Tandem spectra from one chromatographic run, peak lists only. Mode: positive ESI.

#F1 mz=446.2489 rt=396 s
mz[84.9792]=2
mz[158.1294]=2
mz[166.0709]=3
mz[172.0772]=2
mz[175.0797]=2
mz[200.0709]=2
mz[207.1710]=2
mz[214.0774]=3
mz[235.2468]=3
mz[240.0672]=2
mz[251.0608]=3
mz[255.0979]=5
mz[295.0063]=2
mz[315.2061]=2
mz[317.1332]=3
mz[321.1956]=2
mz[331.1814]=2
mz[335.2177]=3
mz[335.2724]=2
mz[363.1920]=2
mz[364.1837]=2
mz[379.1360]=2
mz[394.2748]=2
mz[396.0115]=3
mz[399.2064]=2
mz[416.1768]=2
mz[428.2835]=2
mz[443.3279]=2
mz[444.3308]=1
mz[446.2434]=100

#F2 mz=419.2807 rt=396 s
mz[136.0621]=5
mz[137.0576]=5
mz[149.0250]=5
mz[149.0555]=6
mz[153.1141]=5
mz[161.0259]=5
mz[169.1033]=5
mz[171.0006]=5
mz[172.1138]=6
mz[180.1113]=5
mz[199.0755]=5
mz[206.0295]=5
mz[220.1007]=5
mz[230.1281]=5
mz[246.1714]=6
mz[263.1588]=8
mz[265.1807]=6
mz[293.1366]=7
mz[304.1316]=6
mz[306.1969]=6
mz[307.1855]=7
mz[308.1909]=9
mz[315.1354]=5
mz[326.0831]=6
mz[327.2414]=5
mz[333.1353]=5
mz[334.2637]=10
mz[344.2238]=6
mz[354.2102]=5
mz[357.2133]=5
mz[375.1831]=8
mz[375.9803]=7
mz[391.1901]=5
mz[393.1885]=5
mz[417.1234]=5
mz[419.2756]=100

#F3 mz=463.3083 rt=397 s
mz[98.0341]=2
mz[125.0552]=3
mz[134.0977]=5
mz[143.0211]=3
mz[143.0473]=4
mz[145.0310]=3
mz[156.0789]=4
mz[171.0216]=4
mz[172.1897]=3
mz[178.9984]=6
mz[180.9940]=3
mz[210.9961]=3
mz[214.9055]=4
mz[215.0857]=5
mz[217.1082]=3
mz[219.0936]=14
mz[220.0996]=3
mz[221.0982]=3
mz[242.9726]=3
mz[244.9709]=3
mz[245.9729]=3
mz[263.1139]=3
mz[278.1613]=3
mz[279.0550]=3
mz[282.8582]=3
mz[315.1887]=3
mz[334.1985]=3
mz[345.1110]=3
mz[378.1953]=3
mz[389.2326]=3
mz[420.1700]=3
mz[420.2476]=3
mz[460.4083]=8
mz[461.2403]=3
mz[461.4044]=5
mz[463.3038]=100

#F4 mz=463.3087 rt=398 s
mz[105.0221]=2
mz[116.1344]=2
mz[127.0370]=2
mz[134.0980]=3
mz[170.0897]=2
mz[171.0604]=2
mz[171.0968]=2
mz[175.2113]=2
mz[181.0071]=2
mz[188.0614]=2
mz[199.0951]=2
mz[201.0602]=3
mz[206.9959]=2
mz[208.9896]=2
mz[219.0915]=7
mz[220.0901]=2
mz[231.1103]=2
mz[235.1399]=2
mz[243.1173]=2
mz[244.9745]=7
mz[257.8390]=3
mz[277.1858]=2
mz[291.1761]=2
mz[312.3888]=2
mz[327.1836]=2
mz[337.1682]=2
mz[356.0554]=2
mz[369.1036]=3
mz[382.8771]=2
mz[401.7115]=2
mz[420.1857]=2
mz[437.1713]=2
mz[438.2456]=3
mz[460.3971]=3
mz[461.3997]=4
mz[463.3031]=100

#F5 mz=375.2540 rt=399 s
mz[142.0229]=50
mz[191.1138]=64
mz[194.8714]=70
mz[203.0208]=68
mz[208.1116]=60
mz[211.1490]=55
mz[221.0702]=63
mz[264.1670]=61
mz[280.9095]=44
mz[287.0171]=45
mz[289.1450]=41
mz[289.2029]=60
mz[292.2164]=54
mz[293.1562]=50
mz[295.1617]=100
mz[296.1629]=48
mz[298.1012]=55
mz[306.1514]=50
mz[307.1566]=54
mz[308.1517]=75
mz[309.1048]=65
mz[309.1449]=40
mz[314.0867]=71
mz[330.1693]=53
mz[330.2365]=51
mz[332.0982]=69
mz[347.0543]=75
mz[372.3951]=45
mz[373.1065]=50
mz[373.2718]=59

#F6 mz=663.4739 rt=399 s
mz[105.0690]=80
mz[193.0835]=86
mz[209.0027]=73
mz[217.1078]=82
mz[217.1606]=64
mz[285.1365]=80
mz[285.2025]=66
mz[296.1696]=80
mz[299.1192]=64
mz[315.1635]=68
mz[315.1882]=75
mz[324.8585]=100
mz[328.2574]=71
mz[343.1793]=75
mz[344.9034]=66
mz[355.2334]=96
mz[362.1542]=70
mz[363.1435]=77
mz[375.1854]=73
mz[375.2379]=89
mz[461.1028]=66
mz[524.1769]=91
mz[527.1111]=84
mz[532.1864]=82
mz[539.1978]=80
mz[541.2147]=100
mz[560.1630]=70
mz[567.1708]=64
mz[593.2354]=66
mz[607.3773]=71
mz[626.6384]=91
mz[645.2155]=61
mz[661.5174]=77

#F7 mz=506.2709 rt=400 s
mz[105.0180]=1
mz[135.1165]=1
mz[171.0605]=1
mz[177.1638]=1
mz[183.1396]=1
mz[186.0819]=1
mz[187.0415]=1
mz[189.0996]=1
mz[189.1708]=1
mz[225.1163]=1
mz[227.1186]=1
mz[249.0937]=1
mz[260.1967]=1
mz[293.1495]=1
mz[305.1216]=1
mz[306.1203]=1
mz[313.1740]=1
mz[330.2037]=1
mz[344.2607]=1
mz[351.1899]=1
mz[355.3049]=1
mz[360.2328]=1
mz[381.1929]=1
mz[386.1871]=1
mz[420.4103]=1
mz[425.7201]=1
mz[442.5020]=1
mz[459.0880]=1
mz[465.4384]=1
mz[474.1440]=1
mz[478.4008]=1
mz[482.3575]=1
mz[500.7136]=1
mz[504.2499]=2
mz[504.3445]=1
mz[506.2639]=100

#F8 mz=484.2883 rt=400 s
mz[109.0996]=5
mz[133.0940]=5
mz[136.0794]=18
mz[137.0585]=6
mz[146.9995]=5
mz[147.0429]=6
mz[147.1106]=6
mz[154.0440]=5
mz[155.0262]=7
mz[164.0669]=12
mz[165.0537]=8
mz[168.0593]=5
mz[171.0657]=5
mz[183.0196]=10
mz[184.0323]=5
mz[185.1328]=5
mz[199.8795]=5
mz[200.0450]=11
mz[201.0302]=7
mz[218.0574]=19
mz[220.0537]=6
mz[251.2028]=5
mz[253.1593]=6
mz[266.0598]=5
mz[268.0862]=6
mz[270.1039]=5
mz[287.2331]=5
mz[370.2768]=5
mz[398.2654]=8
mz[416.2909]=5
mz[434.2466]=7
mz[452.2558]=100
mz[453.2560]=27
mz[454.2518]=43
mz[455.2592]=5
mz[484.2846]=27

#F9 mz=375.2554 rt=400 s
mz[104.9956]=5
mz[119.8465]=6
mz[124.0621]=5
mz[133.0607]=5
mz[135.0772]=5
mz[159.1523]=5
mz[187.0742]=6
mz[189.1571]=5
mz[194.9410]=5
mz[219.0478]=5
mz[235.1370]=6
mz[246.0403]=6
mz[247.1280]=8
mz[249.1094]=5
mz[265.2196]=5
mz[266.1539]=6
mz[279.1594]=5
mz[285.1051]=6
mz[289.1490]=12
mz[295.1610]=5
mz[296.1972]=6
mz[303.1951]=5
mz[307.1531]=23
mz[313.1740]=5
mz[316.0476]=6
mz[348.1789]=5
mz[355.1923]=5
mz[357.1343]=5
mz[375.2506]=100

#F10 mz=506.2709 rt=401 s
mz[227.0437]=1
mz[232.0919]=1
mz[251.7426]=1
mz[333.2130]=1
mz[392.2302]=1
mz[462.7501]=1
mz[494.0112]=1
mz[504.2395]=1
mz[504.3293]=1
mz[506.2652]=100

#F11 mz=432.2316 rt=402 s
mz[109.1017]=7
mz[110.0685]=7
mz[130.0701]=8
mz[134.0867]=8
mz[136.1155]=7
mz[145.0754]=11
mz[147.0551]=8
mz[153.1116]=7
mz[159.0694]=7
mz[215.1563]=7
mz[226.9327]=8
mz[226.9537]=7
mz[230.1251]=9
mz[237.2017]=8
mz[250.2102]=7
mz[295.1593]=11
mz[297.0337]=10
mz[333.2093]=7
mz[337.7297]=8
mz[348.1196]=8
mz[364.2408]=9
mz[381.2552]=7
mz[382.2585]=8
mz[396.8637]=9
mz[398.2725]=10
mz[416.3235]=8
mz[418.2666]=8
mz[429.3113]=21
mz[430.1628]=7
mz[432.2279]=100

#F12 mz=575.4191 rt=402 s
mz[178.0418]=3
mz[200.9475]=5
mz[219.1746]=4
mz[227.1247]=5
mz[257.1206]=3
mz[258.2804]=3
mz[259.0903]=4
mz[263.1428]=4
mz[279.1911]=5
mz[288.9189]=3
mz[293.1019]=3
mz[295.1589]=4
mz[298.0602]=4
mz[355.1812]=3
mz[357.1570]=4
mz[360.1574]=4
mz[371.2254]=3
mz[473.8452]=3
mz[483.2716]=3
mz[506.2486]=4
mz[508.2701]=3
mz[511.1582]=3
mz[522.7339]=4
mz[526.4446]=4
mz[528.8586]=5
mz[537.3834]=3
mz[572.4301]=2
mz[575.4123]=100

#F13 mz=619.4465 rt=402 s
mz[123.1173]=59
mz[140.0705]=40
mz[176.0450]=40
mz[221.1355]=43
mz[225.0418]=59
mz[243.1051]=49
mz[323.2142]=42
mz[352.8668]=47
mz[358.0904]=57
mz[365.1297]=49
mz[367.1487]=45
mz[370.7079]=65
mz[370.8803]=40
mz[387.2361]=45
mz[409.1902]=51
mz[419.1746]=52
mz[454.2690]=41
mz[465.1853]=40
mz[496.2344]=41
mz[511.0997]=43
mz[516.1653]=48
mz[520.8289]=52
mz[529.2249]=45
mz[533.3630]=43
mz[539.2121]=51
mz[553.1338]=44
mz[555.0663]=44
mz[572.2260]=57
mz[575.3870]=40
mz[579.1505]=55
mz[583.1666]=40
mz[590.2535]=47
mz[592.2232]=43
mz[604.2255]=33
mz[606.2156]=100
mz[617.3727]=43

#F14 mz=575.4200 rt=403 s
mz[135.0562]=91
mz[173.0890]=65
mz[175.0664]=100
mz[204.0373]=84
mz[211.1374]=89
mz[263.1293]=80
mz[265.1157]=75
mz[269.0939]=67
mz[279.2008]=76
mz[291.2304]=69
mz[319.9587]=64
mz[434.8314]=78
mz[506.2690]=75
mz[507.2412]=64
mz[533.3716]=64
mz[560.2571]=80
mz[560.3137]=75
mz[572.4776]=67
mz[572.9350]=96
mz[573.3853]=51

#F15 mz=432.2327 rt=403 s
mz[136.0713]=78
mz[150.0923]=58
mz[165.0922]=50
mz[171.1176]=53
mz[207.0732]=59
mz[226.9475]=43
mz[232.1341]=67
mz[247.0871]=59
mz[249.1437]=53
mz[272.1357]=53
mz[278.8816]=47
mz[289.1453]=50
mz[309.1292]=49
mz[310.1904]=66
mz[320.2365]=46
mz[323.2174]=53
mz[360.2325]=51
mz[363.2648]=70
mz[365.1205]=33
mz[370.3511]=51
mz[375.3473]=53
mz[383.2660]=55
mz[400.2726]=100
mz[406.0995]=46
mz[411.7382]=64
mz[414.2501]=46
mz[429.2584]=55
mz[429.3221]=33
mz[430.2899]=37
mz[430.3197]=75

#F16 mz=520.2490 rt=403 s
mz[164.0683]=3
mz[169.0980]=3
mz[173.0916]=3
mz[187.1122]=3
mz[191.1028]=3
mz[199.0220]=2
mz[242.0788]=2
mz[247.1184]=2
mz[252.9121]=2
mz[269.8617]=2
mz[271.1450]=3
mz[279.1941]=2
mz[292.2673]=3
mz[293.9097]=2
mz[297.8881]=3
mz[315.1351]=2
mz[321.8091]=3
mz[352.2741]=4
mz[360.2174]=3
mz[373.1564]=3
mz[399.9063]=3
mz[403.2807]=3
mz[412.4776]=3
mz[419.1909]=3
mz[421.2634]=3
mz[422.1544]=2
mz[432.2206]=2
mz[433.1066]=3
mz[433.7115]=2
mz[469.7592]=2
mz[484.8037]=3
mz[492.3045]=2
mz[516.8162]=3
mz[517.3671]=3
mz[518.6095]=4
mz[520.2417]=100

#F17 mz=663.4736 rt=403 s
mz[109.1016]=69
mz[193.0392]=44
mz[197.1340]=62
mz[263.0844]=65
mz[271.1218]=51
mz[281.1497]=51
mz[295.1702]=100
mz[331.2152]=51
mz[333.2053]=52
mz[334.2634]=53
mz[351.2083]=49
mz[357.1302]=58
mz[357.2137]=51
mz[363.1564]=52
mz[364.1530]=44
mz[365.1450]=54
mz[365.2245]=73
mz[376.1266]=53
mz[379.1668]=54
mz[384.9166]=48
mz[413.2905]=56
mz[417.1597]=57
mz[419.1787]=52
mz[437.2378]=52
mz[473.2989]=59
mz[491.6600]=67
mz[511.2162]=44
mz[514.2899]=47
mz[522.9882]=64
mz[543.3281]=48
mz[563.2385]=65
mz[575.2288]=44
mz[580.3240]=53
mz[597.1879]=56
mz[640.5709]=52
mz[645.2137]=60

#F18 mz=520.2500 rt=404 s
mz[520.2451]=100

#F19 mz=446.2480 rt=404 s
mz[205.0823]=4
mz[217.1022]=3
mz[218.0858]=3
mz[226.9478]=4
mz[228.0586]=4
mz[241.1602]=4
mz[244.0527]=3
mz[247.1281]=3
mz[257.0696]=4
mz[259.0905]=4
mz[279.1945]=3
mz[285.1591]=3
mz[291.0135]=3
mz[303.1884]=3
mz[334.9047]=3
mz[335.1779]=3
mz[340.1923]=3
mz[354.2029]=4
mz[384.1756]=3
mz[392.7036]=3
mz[406.0439]=4
mz[429.1357]=3
mz[443.2572]=2
mz[443.3327]=60
mz[443.9270]=4
mz[444.2320]=16
mz[444.3371]=23
mz[446.2439]=100

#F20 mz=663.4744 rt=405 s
mz[139.0736]=82
mz[186.0874]=73
mz[203.0465]=100
mz[225.1284]=84
mz[233.1240]=94
mz[241.0026]=63
mz[263.0299]=82
mz[271.1191]=64
mz[275.1684]=68
mz[323.2144]=69
mz[389.2122]=50
mz[408.2447]=69
mz[455.7339]=85
mz[462.8063]=44
mz[548.1599]=74
mz[551.8287]=73
mz[554.2440]=77
mz[558.2293]=64
mz[560.1638]=58
mz[561.2619]=81
mz[582.2779]=63
mz[586.7676]=63
mz[609.3171]=66
mz[631.2663]=56
mz[636.0963]=68
mz[646.3831]=64

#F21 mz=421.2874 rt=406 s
mz[123.0930]=6
mz[139.0196]=7
mz[143.1401]=4
mz[148.0778]=4
mz[168.0634]=5
mz[169.0386]=5
mz[183.2043]=4
mz[186.0674]=7
mz[197.0448]=5
mz[239.1499]=13
mz[239.8699]=4
mz[240.1166]=4
mz[240.1536]=4
mz[266.1995]=5
mz[284.1784]=4
mz[294.9141]=8
mz[301.1436]=5
mz[305.1148]=4
mz[312.8712]=5
mz[316.2990]=6
mz[317.0676]=4
mz[319.2296]=5
mz[355.1249]=4
mz[356.2661]=4
mz[364.2674]=6
mz[375.1357]=6
mz[392.2346]=15
mz[401.1575]=4
mz[401.7318]=4
mz[405.2621]=4
mz[416.7375]=4
mz[416.7903]=4
mz[419.0893]=4
mz[419.2717]=15
mz[419.3530]=6
mz[421.2817]=100

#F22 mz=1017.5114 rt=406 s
mz[520.2444]=100
mz[521.2469]=22
mz[522.2414]=27
mz[523.2440]=7

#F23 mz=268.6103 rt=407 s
mz[135.1188]=50
mz[147.0435]=100
mz[148.0463]=46
mz[202.0889]=49
mz[207.9481]=51
mz[220.1095]=62
mz[222.9683]=43
mz[230.1159]=43
mz[232.1221]=49
mz[235.1094]=45
mz[240.9437]=44
mz[241.0951]=56
mz[244.1146]=46
mz[248.9083]=54
mz[252.1026]=60
mz[256.1129]=46
mz[257.1127]=59
mz[258.0468]=45

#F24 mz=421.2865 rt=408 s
mz[142.0609]=7
mz[155.0857]=8
mz[162.0782]=8
mz[168.0876]=7
mz[169.0383]=6
mz[180.0284]=8
mz[186.0671]=15
mz[215.9920]=6
mz[219.0949]=7
mz[220.0948]=6
mz[228.9339]=8
mz[239.1465]=7
mz[240.9252]=8
mz[244.1208]=8
mz[265.1774]=6
mz[269.1104]=8
mz[282.1587]=7
mz[289.1217]=8
mz[295.1806]=6
mz[301.0916]=8
mz[307.2077]=7
mz[308.9036]=8
mz[309.2141]=7
mz[312.1533]=9
mz[314.2597]=7
mz[374.2378]=7
mz[377.1466]=9
mz[385.2215]=6
mz[387.2555]=17
mz[392.2309]=45
mz[393.2504]=9
mz[394.2509]=7
mz[418.2827]=7
mz[419.2735]=44
mz[419.3213]=16
mz[421.2819]=100

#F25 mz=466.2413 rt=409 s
mz[109.0991]=10
mz[117.0910]=10
mz[133.0676]=10
mz[136.0761]=11
mz[146.0600]=11
mz[149.0483]=11
mz[155.0511]=11
mz[159.1222]=11
mz[183.0196]=13
mz[184.0756]=10
mz[219.0968]=10
mz[230.0685]=10
mz[232.0495]=11
mz[241.0428]=10
mz[246.9717]=10
mz[262.0656]=12
mz[263.1654]=23
mz[283.1806]=15
mz[285.1980]=10
mz[286.2188]=10
mz[307.1835]=12
mz[321.6953]=13
mz[337.1667]=11
mz[350.7800]=11
mz[374.1187]=10
mz[378.2184]=12
mz[386.2694]=10
mz[434.2346]=11
mz[450.3241]=11
mz[452.3544]=10
mz[463.2178]=12
mz[463.3024]=88
mz[463.7741]=10
mz[464.2126]=12
mz[464.3064]=26
mz[466.2354]=100

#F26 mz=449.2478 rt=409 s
mz[147.1155]=4
mz[172.0643]=5
mz[219.1098]=6
mz[229.1238]=4
mz[258.1174]=4
mz[263.0976]=4
mz[308.0318]=5
mz[308.6958]=5
mz[329.2357]=5
mz[360.2066]=4
mz[365.9294]=4
mz[395.2200]=4
mz[405.8554]=4
mz[407.2520]=4
mz[410.2216]=5
mz[411.9084]=4
mz[420.3290]=4
mz[446.2422]=100
mz[446.3836]=4
mz[447.2485]=38

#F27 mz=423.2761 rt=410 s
mz[74.0253]=4
mz[123.0407]=4
mz[151.0742]=4
mz[160.1229]=4
mz[168.0564]=6
mz[169.0372]=9
mz[170.0440]=4
mz[178.1187]=4
mz[182.1014]=3
mz[221.1526]=4
mz[232.9355]=4
mz[237.1219]=4
mz[279.1545]=6
mz[280.1610]=4
mz[281.1714]=6
mz[282.1320]=4
mz[295.1601]=5
mz[306.1760]=4
mz[307.1851]=25
mz[308.1957]=24
mz[309.2023]=20
mz[310.2044]=10
mz[310.3730]=4
mz[311.2599]=4
mz[311.9177]=4
mz[313.1418]=4
mz[321.7094]=4
mz[338.1064]=3
mz[370.1561]=4
mz[392.2336]=17
mz[393.2366]=5
mz[420.2799]=4
mz[420.3654]=3
mz[421.2833]=20
mz[421.3478]=5
mz[423.2700]=100

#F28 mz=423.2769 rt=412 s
mz[109.0294]=5
mz[110.0294]=5
mz[123.0432]=3
mz[132.0799]=3
mz[134.0867]=3
mz[135.0796]=3
mz[142.9211]=3
mz[152.0819]=3
mz[165.0941]=3
mz[169.0387]=5
mz[177.0633]=3
mz[177.1148]=3
mz[177.1904]=3
mz[194.0862]=3
mz[222.1608]=5
mz[222.9121]=3
mz[232.0569]=3
mz[235.1748]=3
mz[235.8611]=3
mz[265.1796]=8
mz[271.2536]=3
mz[275.1883]=3
mz[279.1522]=4
mz[280.1613]=4
mz[281.1736]=5
mz[290.1688]=3
mz[307.1871]=31
mz[308.1929]=37
mz[309.2017]=30
mz[310.2107]=4
mz[381.2010]=3
mz[381.2903]=3
mz[392.2335]=9
mz[401.9873]=3
mz[421.2816]=15
mz[423.2712]=100

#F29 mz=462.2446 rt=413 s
mz[114.1292]=9
mz[171.1205]=9
mz[172.0487]=8
mz[188.0748]=6
mz[209.1527]=7
mz[215.0601]=6
mz[219.0864]=6
mz[221.1386]=6
mz[222.9745]=7
mz[224.0219]=9
mz[227.1098]=8
mz[233.1333]=6
mz[250.1537]=6
mz[257.1751]=6
mz[257.2070]=7
mz[259.0521]=6
mz[259.1162]=6
mz[273.1484]=6
mz[283.1731]=6
mz[319.1588]=6
mz[320.8995]=6
mz[326.0691]=6
mz[330.7183]=9
mz[357.2099]=8
mz[358.6521]=8
mz[373.2321]=6
mz[385.2454]=7
mz[392.8773]=6
mz[426.2545]=7
mz[443.2648]=7
mz[445.3835]=8
mz[446.3712]=7
mz[459.2249]=6
mz[459.2676]=6
mz[460.2582]=16
mz[462.2379]=100

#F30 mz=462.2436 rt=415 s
mz[134.0957]=2
mz[157.0000]=3
mz[166.0038]=3
mz[172.0614]=2
mz[199.0979]=2
mz[213.0882]=2
mz[230.0947]=3
mz[245.1106]=2
mz[257.1746]=2
mz[265.0282]=3
mz[267.1710]=2
mz[275.2770]=2
mz[279.0744]=2
mz[279.1243]=2
mz[279.1742]=2
mz[289.1419]=2
mz[300.6771]=3
mz[307.1482]=3
mz[316.2101]=2
mz[333.1581]=3
mz[363.2572]=3
mz[363.6632]=3
mz[376.2231]=3
mz[383.2238]=3
mz[389.8525]=3
mz[399.3532]=2
mz[402.8451]=2
mz[413.8451]=3
mz[415.2878]=2
mz[418.8525]=2
mz[427.3649]=3
mz[452.2600]=3
mz[460.2593]=7
mz[460.3009]=2
mz[460.3993]=2
mz[462.2374]=100

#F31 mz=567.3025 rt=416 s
mz[105.0648]=3
mz[109.0995]=3
mz[121.0674]=4
mz[153.0474]=3
mz[158.9638]=3
mz[226.9494]=7
mz[235.1275]=4
mz[250.1496]=3
mz[273.0721]=3
mz[281.1362]=3
mz[341.2277]=4
mz[345.9019]=3
mz[362.9207]=3
mz[369.9756]=4
mz[370.6536]=3
mz[376.1728]=3
mz[380.1943]=4
mz[421.2338]=8
mz[422.2361]=3
mz[438.0120]=3
mz[438.8289]=3
mz[439.7007]=3
mz[476.2694]=10
mz[479.2448]=6
mz[494.2604]=6
mz[506.7480]=3
mz[509.7679]=3
mz[538.2538]=5
mz[539.2601]=3
mz[546.3895]=3
mz[549.2451]=4
mz[563.8525]=3
mz[564.3314]=3
mz[565.2440]=18
mz[565.3737]=11
mz[567.2952]=100

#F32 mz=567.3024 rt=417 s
mz[185.0836]=26
mz[193.0582]=28
mz[228.9725]=34
mz[235.1241]=35
mz[237.0753]=27
mz[265.1638]=29
mz[279.1138]=28
mz[283.0915]=26
mz[343.1536]=31
mz[359.2128]=26
mz[362.9241]=32
mz[364.2169]=27
mz[364.6766]=30
mz[369.1181]=26
mz[397.1678]=30
mz[402.1256]=26
mz[406.6564]=35
mz[408.2329]=29
mz[421.2315]=43
mz[435.2469]=64
mz[436.2636]=50
mz[446.1214]=30
mz[465.2241]=34
mz[479.2430]=36
mz[490.2698]=28
mz[493.1342]=30
mz[493.2478]=37
mz[494.2652]=89
mz[495.2687]=57
mz[508.2314]=29
mz[512.2462]=32
mz[517.9107]=29
mz[550.2559]=50
mz[564.3859]=50
mz[565.2441]=100
mz[565.3685]=100

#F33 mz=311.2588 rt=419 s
mz[105.0750]=6
mz[119.0806]=4
mz[128.0957]=6
mz[129.0662]=5
mz[135.0677]=5
mz[165.1253]=6
mz[169.0979]=4
mz[213.1172]=4
mz[220.8866]=7
mz[233.1540]=5
mz[245.0669]=4
mz[249.1782]=10
mz[255.0340]=6
mz[262.1392]=5
mz[269.1330]=4
mz[270.9220]=5
mz[280.2701]=6
mz[281.0261]=5
mz[285.1720]=7
mz[309.1780]=5
mz[311.2549]=100

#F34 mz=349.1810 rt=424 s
mz[95.0847]=60
mz[130.0746]=38
mz[133.0584]=33
mz[173.1023]=51
mz[177.0844]=63
mz[194.1249]=39
mz[207.0938]=32
mz[215.0916]=31
mz[218.1275]=77
mz[220.1338]=44
mz[222.8585]=46
mz[243.1703]=40
mz[243.2107]=38
mz[247.1624]=47
mz[249.1442]=47
mz[259.1288]=43
mz[261.1458]=38
mz[269.1105]=38
mz[270.3082]=30
mz[275.1618]=31
mz[276.0638]=33
mz[277.1297]=42
mz[286.1042]=55
mz[290.2262]=44
mz[300.1324]=43
mz[301.1754]=86
mz[303.7257]=34
mz[309.1785]=36
mz[309.2065]=32
mz[328.2540]=36
mz[329.2104]=65
mz[339.6821]=45
mz[347.2250]=46
mz[347.2304]=100

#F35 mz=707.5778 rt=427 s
mz[348.2855]=29
mz[349.2893]=7
mz[382.2711]=100
mz[383.2732]=23
mz[384.2764]=3

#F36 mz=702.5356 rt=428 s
mz[348.2874]=100
mz[349.2885]=19
mz[350.2914]=5
mz[377.2291]=38
mz[378.2314]=7
mz[382.2707]=49

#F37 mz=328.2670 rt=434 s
mz[105.0691]=4
mz[128.1024]=3
mz[142.1223]=3
mz[159.1193]=8
mz[161.0988]=4
mz[161.1342]=3
mz[170.1562]=3
mz[183.1123]=3
mz[184.1696]=5
mz[189.1595]=8
mz[198.1859]=4
mz[201.1728]=3
mz[204.1507]=3
mz[207.1720]=6
mz[210.1319]=4
mz[219.1313]=3
mz[239.0162]=3
mz[252.2665]=3
mz[254.7669]=3
mz[274.0430]=3
mz[279.0209]=3
mz[286.3107]=5
mz[294.2779]=100
mz[295.2812]=36
mz[296.2850]=4
mz[318.6779]=3
mz[321.0915]=4
mz[326.3027]=14

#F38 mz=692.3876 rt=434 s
mz[121.1002]=25
mz[219.1373]=24
mz[244.1733]=22
mz[249.1560]=25
mz[253.1619]=22
mz[262.1519]=28
mz[294.1210]=22
mz[311.2492]=34
mz[331.1952]=22
mz[335.2098]=23
mz[345.2404]=38
mz[346.2408]=30
mz[348.2854]=49
mz[349.2939]=38
mz[382.2915]=25
mz[400.3239]=25
mz[465.3778]=25
mz[502.2235]=22
mz[506.2728]=25
mz[546.2529]=44
mz[547.2634]=26
mz[547.3199]=34
mz[548.2817]=30
mz[562.2652]=26
mz[564.2571]=26
mz[573.2407]=61
mz[574.2429]=25
mz[574.2881]=24
mz[578.3008]=24
mz[579.1060]=24
mz[579.2919]=100
mz[580.2986]=46
mz[581.3041]=30
mz[605.2703]=41
mz[605.3342]=27
mz[606.2711]=25

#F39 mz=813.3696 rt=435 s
mz[107.0509]=7
mz[211.0333]=68
mz[212.0345]=11
mz[213.0377]=9
mz[219.1392]=7
mz[237.1153]=6
mz[262.8968]=6
mz[275.1017]=8
mz[280.0991]=6
mz[281.1120]=8
mz[287.2055]=6
mz[294.0493]=6
mz[319.1116]=6
mz[367.1974]=6
mz[382.2736]=6
mz[383.2778]=6
mz[397.1761]=5
mz[401.1667]=5
mz[428.6853]=6
mz[429.1629]=100
mz[430.1681]=18
mz[431.1661]=14
mz[433.3007]=6
mz[443.1419]=6
mz[445.1218]=6
mz[447.1711]=6
mz[451.1765]=7
mz[456.3107]=7
mz[463.1531]=5
mz[561.7273]=6
mz[650.2582]=6
mz[655.0888]=6
mz[698.4056]=5
mz[709.3945]=5
mz[810.5623]=6
mz[811.4711]=10

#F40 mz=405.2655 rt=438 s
mz[137.0760]=1
mz[163.9560]=1
mz[181.0819]=1
mz[187.1529]=1
mz[189.0516]=7
mz[190.0561]=2
mz[195.1242]=1
mz[205.0192]=1
mz[215.1647]=1
mz[219.1326]=3
mz[241.1187]=19
mz[242.1197]=4
mz[251.1582]=2
mz[253.1716]=1
mz[259.1283]=2
mz[274.1618]=1
mz[276.1890]=1
mz[277.2121]=1
mz[279.1640]=1
mz[290.2630]=1
mz[292.1787]=1
mz[305.2464]=1
mz[321.6661]=1
mz[333.0562]=1
mz[347.2169]=1
mz[359.2126]=1
mz[360.1794]=1
mz[360.2176]=1
mz[360.8814]=1
mz[361.1357]=1
mz[385.2874]=1
mz[387.1376]=1
mz[387.2491]=8
mz[388.2480]=3
mz[403.2336]=2
mz[405.2598]=100

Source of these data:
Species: Cyanobacteria
Acquired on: maXis
Study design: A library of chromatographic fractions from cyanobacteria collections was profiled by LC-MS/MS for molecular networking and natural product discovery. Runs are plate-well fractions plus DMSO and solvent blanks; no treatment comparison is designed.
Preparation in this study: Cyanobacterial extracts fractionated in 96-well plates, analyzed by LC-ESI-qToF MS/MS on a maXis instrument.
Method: LC-ESI-qToF MS/MS, maXis
Data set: Cyanobacteria
